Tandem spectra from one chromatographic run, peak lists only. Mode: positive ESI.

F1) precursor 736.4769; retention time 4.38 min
117.090 67
133.084 48
161.057 77
164.114 65
188.101 71
257.044 50
281.198 68
312.118 52
488.718 60
538.731 68
553.906 66
559.391 55
597.159 64
634.602 68
644.703 48
659.708 61
661.437 49
672.831 55
679.206 61
683.682 100
699.961 48
725.560 52

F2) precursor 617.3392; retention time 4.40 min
103.074 55
117.055 25
117.090 30
131.069 34
133.086 100
140.093 33
147.102 47
167.071 25
177.127 59
188.119 34
245.131 25
277.158 30
301.199 25
341.229 27
423.249 26
428.848 37
504.845 31
516.401 30
523.409 30
596.997 25
614.374 34
614.867 55

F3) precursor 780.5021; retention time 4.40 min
93.068 51
103.072 100
117.093 69
159.110 52
173.117 65
220.170 62
233.091 46
371.071 45
411.848 53
466.031 50
487.730 74
509.181 42
516.929 42
525.783 59
554.168 54
601.229 72
623.039 51
633.388 51
647.184 57
670.771 46
681.390 46
730.774 52

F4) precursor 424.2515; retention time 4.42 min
87.086 28
89.056 26
103.077 80
117.091 100
147.102 58
165.083 29
177.108 43
201.103 27
209.125 33
239.085 35
244.123 43
273.154 36
282.148 32
310.014 26
338.883 40
350.943 25
377.213 28
391.016 28
404.225 28
405.854 28
407.182 28
411.993 29

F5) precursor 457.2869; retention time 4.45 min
89.058 15
103.075 100
117.091 29
118.092 15
123.046 12
133.084 25
145.105 12
147.099 47
177.112 29
178.114 12
191.126 33
209.135 15
253.166 11
261.157 18
295.200 11
297.191 17
304.185 11
375.875 11
377.218 11
423.264 12
455.286 12
455.765 12

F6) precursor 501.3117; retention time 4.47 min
89.060 18
103.074 100
117.089 35
131.107 9
133.085 58
140.089 7
147.100 41
155.097 9
173.106 7
177.114 34
191.128 12
212.131 7
221.131 11
239.157 10
246.145 8
253.171 9
283.174 6
317.835 7
456.969 7
490.504 6
499.296 39
499.802 11

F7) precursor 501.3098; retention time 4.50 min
103.075 45
104.078 15
117.090 100
129.052 13
133.085 65
147.101 35
161.119 14
168.106 13
177.112 15
191.127 20
195.104 14
239.164 13
245.941 19
252.991 14
286.164 14
295.198 14
300.887 13
359.874 15
389.861 18
405.815 13
471.301 12
499.307 22

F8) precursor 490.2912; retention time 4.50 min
89.040 26
89.062 100
103.075 96
117.089 35
131.105 30
133.072 29
136.080 33
147.101 84
166.088 30
177.105 47
191.123 35
192.125 30
216.173 44
261.105 26
274.825 46
282.177 28
300.144 29
311.202 30
316.218 27
370.225 33
443.846 31
466.880 40

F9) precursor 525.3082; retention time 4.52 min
101.096 14
103.074 100
104.080 13
117.089 74
133.085 37
147.098 46
161.117 40
173.097 15
177.109 29
178.112 16
191.129 18
199.127 13
202.120 13
221.138 16
260.155 19
261.157 14
355.839 14
442.953 15
504.177 13
506.819 13
518.925 18
523.294 28

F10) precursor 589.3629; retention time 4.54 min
85.062 19
87.061 11
89.058 27
103.076 100
117.091 49
129.091 19
133.085 56
133.107 13
147.100 97
151.092 11
161.118 14
177.108 13
180.104 18
191.121 15
191.137 17
231.141 11
297.197 20
301.166 11
341.219 14
466.915 12
587.358 55
587.853 52

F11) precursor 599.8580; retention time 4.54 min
89.062 22
103.075 71
104.077 23
117.090 85
133.085 81
147.098 100
151.087 18
158.096 18
161.115 60
174.106 16
177.110 29
179.128 19
191.130 22
235.154 18
256.161 16
279.185 18
297.198 16
359.206 23
405.098 17
407.238 20
471.447 16
597.402 51

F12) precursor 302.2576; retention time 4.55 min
85.061 5
95.085 4
112.079 4
121.103 4
122.095 5
167.935 5
182.189 4
183.174 6
200.199 6
226.220 4
236.238 18
246.212 7
248.216 4
264.232 11
266.247 100
267.251 15
280.149 4
284.260 22
285.222 3
285.273 7
295.905 4
299.902 4

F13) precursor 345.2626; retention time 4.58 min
226.216 100
227.219 22
287.905 3
343.203 8

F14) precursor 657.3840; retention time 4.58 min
88.045 14
103.073 100
113.058 14
117.090 36
118.096 14
131.067 25
133.093 29
147.096 29
161.119 14
177.114 38
251.123 16
279.178 14
284.167 14
363.230 19
452.273 15
485.247 19
530.794 18
597.416 16
624.369 14
638.386 18
653.880 14
655.345 19

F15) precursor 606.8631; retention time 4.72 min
103.074 100
113.060 14
115.076 14
117.092 61
129.088 26
131.068 14
133.084 32
134.086 17
147.100 51
151.086 25
161.117 47
177.112 28
191.122 33
202.121 14
205.143 21
231.139 20
237.181 17
244.161 16
329.191 16
399.274 15
569.769 17
604.408 50

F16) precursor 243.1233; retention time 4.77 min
194.944 52
221.092 40
222.007 29
225.143 42
225.187 33
232.128 100
234.123 46

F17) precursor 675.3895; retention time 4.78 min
89.058 61
103.071 100
117.091 45
118.093 52
143.089 37
177.110 65
282.189 54
283.180 39
301.022 39
325.226 42
353.215 61
371.252 47
377.250 45
397.678 40
439.285 38
448.728 41
464.743 41
510.849 54
535.279 52
660.023 52
672.942 71
673.433 45

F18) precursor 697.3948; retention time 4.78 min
87.042 51
101.059 36
103.074 76
117.089 100
121.100 39
133.086 34
135.047 43
147.104 39
175.129 39
177.114 55
191.128 52
235.158 37
456.001 36
458.818 40
476.839 42
532.342 35
545.760 36
563.169 38
610.779 36
694.931 84
695.383 38
695.451 49

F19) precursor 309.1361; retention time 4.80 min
117.069 43
125.054 46
134.069 41
137.069 41
147.043 44
162.065 65
196.910 31
209.088 31
219.188 38
225.097 50
227.067 37
229.079 38
235.072 54
236.934 46
241.083 34
241.142 37
249.125 100
267.109 45
276.165 41
281.890 34
289.168 32
301.907 44

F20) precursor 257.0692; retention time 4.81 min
85.101 90
89.057 83
116.069 100
181.167 55
217.026 84
234.033 77
239.152 75
239.193 68

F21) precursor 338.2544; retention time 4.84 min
79.008 19
89.055 74
95.084 26
107.047 67
123.081 96
133.079 70
210.123 18
215.891 82
244.002 100
260.046 63
281.695 37
283.883 84
286.189 82
295.244 64
305.698 34
316.006 18
320.994 81
321.293 45
330.872 65

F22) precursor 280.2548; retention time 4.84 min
109.063 40
193.145 46
193.947 79
194.912 72
196.204 62
222.911 30
223.054 46
226.887 50
243.897 66
251.909 66
260.236 100
260.914 60
272.892 61
276.234 36
278.251 45

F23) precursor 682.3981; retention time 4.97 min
103.073 85
117.095 47
147.069 51
177.111 100
221.139 50
231.163 76
265.208 52
283.193 78
283.899 59
332.212 99
363.808 59
371.231 47
398.263 43
427.832 46
428.374 73
493.261 48
514.251 51
538.315 49
591.364 58
634.717 51
661.757 51
679.917 71

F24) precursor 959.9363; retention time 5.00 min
175.094 71
200.098 54
203.114 69
233.116 68
265.162 55
283.176 56
327.223 50
328.199 66
397.253 61
479.216 50
497.301 54
613.224 66
667.332 76
785.927 72
817.788 74
853.793 81
854.618 55
855.178 61
862.541 50
867.116 75
891.333 100
925.555 69

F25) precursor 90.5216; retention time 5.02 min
79.017 100
80.350 8
88.023 67
88.533 52
90.521 40

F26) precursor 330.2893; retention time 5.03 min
95.092 8
211.207 6
262.250 8
264.263 8
265.281 8
274.250 5
282.277 5
287.895 9
292.270 11
294.280 100
294.343 8
294.903 9
295.230 6
295.283 12
299.031 9
309.221 7
310.881 6
311.999 9
312.287 24
315.901 9
320.910 11
320.974 5

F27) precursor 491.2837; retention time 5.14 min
87.041 19
89.055 40
103.074 47
117.090 23
133.085 86
147.105 34
148.104 24
155.105 22
175.079 18
177.111 100
209.120 36
242.808 27
252.165 20
297.195 18
314.859 23
371.235 18
372.827 19
458.843 21
467.408 24
488.292 56
489.283 50
489.318 23

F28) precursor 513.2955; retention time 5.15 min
87.080 22
89.059 28
99.083 25
103.075 54
117.091 100
133.081 46
147.100 22
161.115 38
174.106 19
175.101 20
177.109 22
231.116 18
260.177 18
263.161 20
338.994 27
468.789 18
472.948 19
486.427 20
498.495 19
510.308 42
511.261 23
511.297 19

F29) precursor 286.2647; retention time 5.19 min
81.068 3
96.084 4
97.100 5
104.067 4
111.111 3
145.037 4
191.024 3
213.921 4
238.251 4
239.261 3
250.250 9
254.909 4
264.908 4
268.112 4
268.262 100
269.269 40

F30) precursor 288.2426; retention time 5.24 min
88.073 19
106.085 100
106.109 3
165.004 3
184.176 3
227.200 34
268.263 3
270.242 9
286.267 3

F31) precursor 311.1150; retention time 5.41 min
142.936 17
160.947 3
169.062 9
227.066 11
236.859 10
268.263 100
292.830 6

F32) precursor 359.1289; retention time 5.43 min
132.097 8
156.933 12
169.041 7
172.943 7
190.953 9
198.845 7
208.955 5
211.054 6
214.914 6
215.070 6
218.128 7
260.171 8
279.907 6
296.969 6
312.860 7
323.125 22
341.133 100
341.174 5
342.133 15
343.124 13
343.172 9
357.395 7

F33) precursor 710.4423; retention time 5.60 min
89.057 3
103.074 16
117.087 8
133.088 7
147.099 6
162.118 3
175.129 3
177.110 8
191.129 4
235.157 3
239.149 3
245.130 3
285.171 3
292.728 3
305.849 3
311.206 3
329.193 3
355.246 4
707.435 7
707.962 16
708.466 14
710.440 100

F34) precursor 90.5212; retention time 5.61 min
79.016 10
88.020 100
88.520 42

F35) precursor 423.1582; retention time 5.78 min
240.986 10
242.974 12
268.974 8
279.115 10
292.966 12
350.857 8
351.128 27
362.290 8
363.102 9
369.139 34
387.152 16
388.138 8
391.037 10
402.200 10
405.163 100
405.268 10
406.159 22
407.158 18
417.306 8
420.907 11
421.141 8
421.261 10

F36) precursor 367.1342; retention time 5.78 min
99.120 29
121.101 45
150.135 34
175.932 34
184.076 30
241.144 57
241.194 30
243.163 29
259.152 51
261.168 50
269.179 37
270.184 30
271.918 39
277.212 38
279.182 56
287.186 100
305.209 28
306.155 29
342.183 29
349.138 45
364.672 35
365.263 26

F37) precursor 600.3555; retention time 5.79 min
89.058 81
103.073 70
131.104 85
173.113 64
177.112 52
205.142 66
221.138 54
223.142 71
266.910 63
298.174 54
343.096 49
351.185 66
355.152 59
465.254 71
509.730 79
515.329 56
579.369 67
583.337 74
590.690 71
597.405 79
597.889 100
598.401 52

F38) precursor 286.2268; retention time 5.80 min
89.060 5
104.069 100
105.070 4
183.172 9
219.158 4
223.140 5
249.132 5
268.226 33
269.230 3
282.919 6

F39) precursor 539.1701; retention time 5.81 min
87.038 48
89.061 80
103.074 94
117.089 61
134.998 58
137.052 52
205.145 85
235.085 58
243.119 51
294.201 62
307.188 49
347.217 68
380.173 51
393.269 49
417.249 53
471.263 100
475.534 56
497.448 61
536.327 55
536.401 78
537.327 56
537.415 53

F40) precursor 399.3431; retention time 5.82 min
296.294 100
297.299 23

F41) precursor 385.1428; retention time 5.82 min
189.108 9
224.148 9
225.153 12
229.952 8
243.173 9
261.174 39
269.177 18
277.126 8
279.186 12
287.191 25
288.191 14
305.201 13
323.198 15
349.129 14
367.145 100
367.361 9
367.864 9
368.137 8
369.122 8
369.150 14
373.795 13
376.698 9

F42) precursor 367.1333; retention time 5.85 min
121.097 36
123.116 36
177.016 48
225.152 41
237.168 28
239.123 45
244.166 35
259.156 34
261.175 76
262.126 39
262.174 41
279.187 33
285.838 49
287.193 100
292.265 47
302.880 28
306.203 31
328.209 25
346.170 25
349.145 73
365.189 62
365.345 35

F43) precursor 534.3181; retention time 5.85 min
87.080 85
118.092 35
133.086 100
147.103 40
161.120 45
179.107 36
191.138 32
199.088 37
249.169 35
279.995 37
286.170 33
289.160 41
330.919 34
342.366 42
360.210 30
405.819 33
446.891 44
452.827 34
508.306 37
531.848 32
532.293 33
532.372 37

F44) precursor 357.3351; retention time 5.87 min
102.091 4
211.066 4
220.931 5
232.857 4
255.116 4
281.045 4
296.294 100
297.300 20
319.083 4
321.211 4
328.029 4
339.250 3
341.921 4
344.903 5
355.143 6

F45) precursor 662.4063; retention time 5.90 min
80.050 33
81.030 29
87.042 33
87.081 33
103.073 76
117.090 100
131.105 74
133.084 75
143.103 32
145.077 34
147.101 63
161.121 59
191.130 39
239.172 43
260.161 35
269.168 32
444.972 31
462.286 30
493.347 34
628.888 28
636.842 39
660.394 50

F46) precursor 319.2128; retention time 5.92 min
106.083 100
107.093 47
206.088 42
236.865 42
240.898 51
242.898 39
246.866 70
248.931 36
248.958 53
255.896 53
256.236 65
272.097 36
276.946 45
286.807 38
299.905 54
301.208 59
303.177 23
317.128 29
317.291 39

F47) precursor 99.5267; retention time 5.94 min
88.021 89
97.028 100

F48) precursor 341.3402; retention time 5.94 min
163.077 8
296.294 100
296.343 3
297.297 11
298.297 4
339.271 5
339.395 4

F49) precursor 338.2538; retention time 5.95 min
193.130 11
198.976 43
223.903 46
224.174 21
260.152 42
275.042 32
280.912 27
281.887 32
296.292 100
319.215 24
324.075 30
327.160 7
330.915 35
332.892 47

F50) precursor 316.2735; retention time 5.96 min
88.072 19
106.085 100
107.087 14
117.016 10
149.057 14
173.134 11
174.034 9
194.085 19
231.904 15
235.894 14
255.231 18
283.195 13
299.272 14
314.175 13

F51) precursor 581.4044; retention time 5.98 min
99.084 42
101.095 21
117.091 41
133.085 47
157.124 100
161.112 20
177.108 31
215.171 38
216.116 29
250.167 20
291.226 23
293.198 21
309.279 41
390.030 22
393.151 25
500.998 22
506.762 20
534.653 29
535.004 25
560.710 28
578.839 20
579.354 20

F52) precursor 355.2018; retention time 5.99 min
107.069 100
147.122 3
177.162 4
187.020 10
228.158 4
247.085 3
258.155 4
275.260 15
276.257 4
296.293 14

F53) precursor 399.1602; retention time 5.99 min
142.938 11
223.137 13
225.166 9
235.085 11
243.162 27
259.155 8
261.172 38
262.171 9
279.190 11
296.289 23
299.193 10
301.204 39
302.209 20
319.212 14
335.181 10
337.228 15
363.148 8
366.782 9
381.161 100
382.170 13
392.204 7
394.163 9

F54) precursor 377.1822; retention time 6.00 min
263.079 4
265.235 4
297.238 100
298.239 14
303.248 5
352.831 5
357.302 4
366.212 4

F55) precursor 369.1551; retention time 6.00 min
109.098 24
142.937 100
171.177 22
216.882 8
221.077 22
239.843 5
266.239 12
269.173 26
272.848 21
280.250 20
284.154 19
331.219 10
332.287 19
334.139 21
335.190 29
345.203 22
359.868 38
367.275 20

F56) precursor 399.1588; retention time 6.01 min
103.075 5
203.167 5
225.167 6
227.064 4
241.144 11
261.172 16
279.181 11
283.180 4
297.305 4
299.170 4
301.204 48
302.207 9
317.181 11
319.216 13
320.210 8
337.235 5
338.233 5
363.147 16
381.161 100
382.158 6
383.175 4
397.292 17

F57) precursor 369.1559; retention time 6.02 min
95.894 4
101.057 25
135.118 19
142.937 100
144.933 13
158.798 4
221.077 21
232.263 12
232.854 4
268.231 20
269.108 19
275.255 18
280.921 22
282.178 21
319.377 14
320.157 11
350.185 9
350.234 19
355.368 3
367.251 4

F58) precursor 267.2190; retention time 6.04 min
87.097 24
135.866 29
164.209 20
174.928 33
179.140 84
245.105 67
246.853 52
248.917 62
248.943 65
249.218 86
249.956 91
251.088 33
264.880 100

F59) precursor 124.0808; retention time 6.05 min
83.057 100

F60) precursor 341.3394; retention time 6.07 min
105.033 16
163.074 49
276.863 3
279.032 3
296.293 100
297.299 21
298.916 3

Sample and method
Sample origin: Homo sapiens
Instrument: maXis
Preparation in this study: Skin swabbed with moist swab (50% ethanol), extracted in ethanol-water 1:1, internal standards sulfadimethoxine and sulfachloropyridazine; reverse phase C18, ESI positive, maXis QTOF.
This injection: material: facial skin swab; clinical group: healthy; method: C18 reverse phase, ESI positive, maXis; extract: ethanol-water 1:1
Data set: Shiseido skin samples
Accession: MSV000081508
